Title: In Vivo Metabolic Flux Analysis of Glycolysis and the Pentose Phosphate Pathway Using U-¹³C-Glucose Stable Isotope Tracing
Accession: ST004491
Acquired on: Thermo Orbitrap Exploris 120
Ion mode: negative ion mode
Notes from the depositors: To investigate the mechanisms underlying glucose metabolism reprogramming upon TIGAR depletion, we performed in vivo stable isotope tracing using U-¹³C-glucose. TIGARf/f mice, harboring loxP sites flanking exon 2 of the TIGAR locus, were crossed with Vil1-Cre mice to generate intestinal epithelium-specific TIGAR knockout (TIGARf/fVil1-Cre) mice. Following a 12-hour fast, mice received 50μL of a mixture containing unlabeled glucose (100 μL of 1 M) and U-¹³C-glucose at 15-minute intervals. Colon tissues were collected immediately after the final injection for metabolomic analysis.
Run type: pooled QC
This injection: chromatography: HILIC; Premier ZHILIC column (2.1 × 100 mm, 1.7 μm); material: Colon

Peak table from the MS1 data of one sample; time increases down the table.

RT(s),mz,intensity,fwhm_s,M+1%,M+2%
307,237.8711,7.2e4,6,-,-
308,154.9474,1.5e5,6,-,-
308,211.9193,9.8e4,6,-,-
308,240.8707,9.7e4,6,-,-
308,239.8713,4.2e4,6,-,-
308,195.9058,3.5e5,5,9,4
308,192.9114,1.2e5,5,-,-
308,288.8987,6.6e4,5,-,-
308,304.9791,4.6e4,5,-,-
308,213.9263,4.0e4,5,-,-
309,190.9860,1.6e5,30,-,-
309,218.9584,1.1e5,27,6,-
309,196.9034,1.1e5,5,-,-
309,271.9404,1.1e5,6,-,-
309,172.9579,1.0e5,6,-,-
309,175.9624,7.7e4,25,-,-
309,238.8700,7.0e4,6,-,-
309,370.9226,6.4e4,5,-,-
309,317.9766,6.2e4,6,-,-
309,369.9251,4.4e4,5,-,-
309,271.0007,1.7e5,7,-,-
309,211.9292,1.2e5,5,-,-
309,176.8953,1.2e5,5,-,-
309,270.0030,9.2e4,7,-,-
309,272.8832,8.9e4,5,-,-
309,229.9299,8.5e4,6,-,-
309,192.9814,6.5e4,24,-,-
309,210.9313,4.9e4,5,-,-
311,383.9776,1.9e5,2,-,-
311,366.0139,1.2e5,2,-,-
311,350.0396,1.0e5,1,-,-
311,385.9735,9.3e4,2,-,-
311,255.0723,1.8e5,8,-,-
311,259.0574,7.3e4,3,-,-
311,236.0234,6.7e4,1,-,-
311,228.9442,5.5e4,2,-,-
312,365.9888,1.1e5,5,-,-
312,233.9514,7.9e4,4,-,-
312,323.9968,7.1e4,5,-,-
312,232.9536,3.3e5,5,-,-
312,307.9806,1.9e5,6,-,-
312,185.0566,1.8e5,4,-,-
312,167.0461,1.3e5,3,-,-
312,171.0776,1.0e5,3,-,-
312,171.0411,8.4e4,4,-,-
312,337.3118,7.7e4,8,-,-
312,227.2016,4.4e4,32,-,-
312,197.0567,4.2e5,3,-,-
312,228.0989,2.9e5,2,-,-
312,231.0446,2.7e5,4,-,-
312,242.0786,2.7e5,3,-,-
312,305.7164,1.6e5,2,-,-
312,196.9941,7.0e4,4,-,-
312,291.0379,6.9e4,5,-,-
312,260.0880,6.8e4,4,-,-
312,167.0826,6.0e4,3,-,-
312,253.2173,5.9e4,30,-,-
312,184.1092,4.7e4,3,-,-
313,234.9490,1.4e5,5,-,-
313,213.0339,1.2e5,4,-,-
313,249.0612,1.1e5,5,-,-
313,153.0669,1.0e5,4,-,-
313,166.0986,9.9e4,4,-,-
313,195.0451,6.0e4,3,-,-
313,270.0814,5.8e4,4,-,-
313,181.0617,4.0e4,4,-,-
313,364.9913,1.4e5,5,-,-
313,286.9864,1.3e5,6,-,-
313,245.1145,8.9e4,4,-,-
313,204.1239,8.0e4,4,-,-
313,304.0615,7.7e4,8,-,-
314,366.9976,1.6e5,6,-,-
314,281.0447,1.3e5,2,-,-
314,174.0229,8.5e4,3,-,-
314,211.0011,7.3e4,4,-,-
315,335.0648,1.2e5,3,-,-
315,385.9740,5.5e4,4,-,-
315,202.0265,4.9e4,5,-,-
315,239.0672,4.9e4,5,-,-
315,194.9968,1.6e5,3,-,-
315,228.9445,6.9e4,4,-,-
315,216.8536,6.1e4,5,-,-
315,175.9624,5.1e4,5,-,-
316,231.0986,3.5e5,3,-,-
316,245.9709,3.2e5,2,-,-
316,236.0774,5.4e4,4,-,-
316,383.9773,5.4e4,3,-,-
316,192.9813,5.3e4,4,-,-
316,176.8951,5.0e4,3,-,-
316,192.9112,4.0e4,3,-,-
316,364.0818,4.0e4,2,-,-
316,308.1176,3.9e4,3,-,-
316,158.9390,2.6e5,5,-,-
316,246.9918,9.4e4,3,-,-
316,238.9686,7.4e4,5,-,-
316,244.0574,6.4e4,4,-,-
316,220.0825,5.4e4,5,-,-
316,170.0571,4.1e4,5,-,-
316,270.0287,4.0e4,2,-,-
316,335.0751,4.3e5,2,11,-
316,354.0501,1.6e5,2,-,-
316,316.0337,9.2e4,9,-,-
317,321.1303,2.9e5,7,15,-
317,227.9238,1.1e5,2,-,-
317,260.9657,9.5e4,2,-,-
317,285.0014,4.9e4,2,-,-
317,289.1404,4.1e4,3,-,-
318,211.9104,3.7e5,4,15,-
318,176.8898,2.9e5,4,-,-
318,379.1357,1.9e5,3,17,-
318,208.9160,1.8e5,3,-,-
318,180.8826,1.4e5,4,-,-
318,222.9778,1.4e5,2,-,-
318,270.8774,1.0e5,3,-,-
318,344.9683,8.8e4,2,-,-
318,289.8876,8.4e4,3,-,-
318,305.0989,7.6e4,3,-,-
318,324.0942,7.0e4,4,-,-
318,286.0677,6.2e4,5,-,-
318,393.0174,6.0e4,2,-,-
318,222.0077,5.4e4,2,-,-
318,316.0138,4.9e4,3,-,-
318,212.9989,4.3e4,2,-,-
318,250.0933,4.1e4,2,-,-
318,175.0248,3.8e5,10,-,-
318,196.0544,2.0e5,4,-,-
318,198.8932,1.9e5,2,-,-
318,214.0721,1.8e5,4,-,-
318,180.8998,1.7e5,4,-,-
318,178.0721,1.7e5,4,-,-
318,265.9332,1.7e5,3,-,-
318,172.9410,1.4e5,2,-,-
318,250.9182,1.4e5,2,-,-
318,283.9439,1.4e5,2,28,-
318,308.0977,1.3e5,2,-,-
318,299.0359,1.1e5,3,-,-
318,266.9307,1.1e5,2,-,-
318,382.8696,1.1e5,2,-,-
318,345.0086,9.2e4,3,-,-
318,158.9254,8.9e4,2,-,-
318,212.9089,8.8e4,5,-,-
318,330.0765,8.1e4,2,-,-
318,335.0551,7.8e4,5,-,-
318,305.0824,6.4e4,5,-,-
318,243.0273,5.2e4,3,-,-
318,381.9632,5.1e4,2,-,-
318,325.1843,4.6e4,4,-,-
319,342.9111,3.1e5,2,-,-
319,204.0513,3.0e5,2,-,-
319,194.9004,2.9e5,3,-,-
319,314.9558,2.5e5,2,-,-
319,280.0208,2.1e5,2,-,-
319,244.9740,1.9e5,4,-,-
319,263.9815,1.8e5,2,-,-
319,266.9395,1.7e5,3,-,-
319,262.0392,1.5e5,3,-,-
319,217.0830,1.5e5,2,-,-
319,244.9602,1.0e5,2,-,-
319,339.1998,7.9e4,3,-,-
319,213.0171,7.6e4,2,-,-
319,284.9405,7.2e4,2,-,-
319,313.9579,6.9e4,2,-,-
319,227.0740,5.6e4,2,-,-
319,170.9520,5.6e4,2,-,-
319,174.0772,5.5e4,2,-,-
319,163.0253,5.4e4,2,-,-
319,244.0285,4.9e4,2,-,-
319,160.0264,4.2e4,2,-,-
319,212.9336,4.2e4,2,-,-
319,168.0277,4.2e5,3,-,-
319,243.9759,3.3e5,3,-,-
319,331.0549,2.7e5,2,-,-
319,227.9604,2.4e5,3,-,-
319,331.0086,2.2e5,2,-,-
319,184.9705,2.1e5,3,-,-
319,215.9606,1.5e5,2,-,-
319,371.9989,1.1e5,2,-,-
319,309.0394,1.0e5,4,-,-
319,184.9853,7.2e4,5,-,-
320,287.9943,1.9e5,13,-,-
320,181.9762,1.1e5,4,-,-
320,272.7472,1.7e5,3,-,-
320,273.3037,1.6e5,2,-,-
320,363.0370,4.3e5,4,-,-
320,336.9980,2.4e5,2,-,-
320,203.0740,1.6e5,3,-,-
320,272.7730,8.9e4,3,-,-
321,301.0650,2.1e5,5,-,-
321,333.0050,1.4e5,4,-,-
321,272.8034,1.2e5,2,-,-
321,158.9391,3.5e5,11,-,-
321,305.0449,1.7e5,17,-,-
321,160.0377,1.5e5,2,-,-
322,351.0570,1.6e5,2,-,-
322,343.0190,1.5e5,3,-,-
322,154.9987,8.6e4,2,-,-
322,163.0249,5.1e4,4,-,-
322,322.9818,4.0e5,4,-,-
322,269.0882,2.4e5,3,-,-
322,259.0129,1.8e5,2,-,-
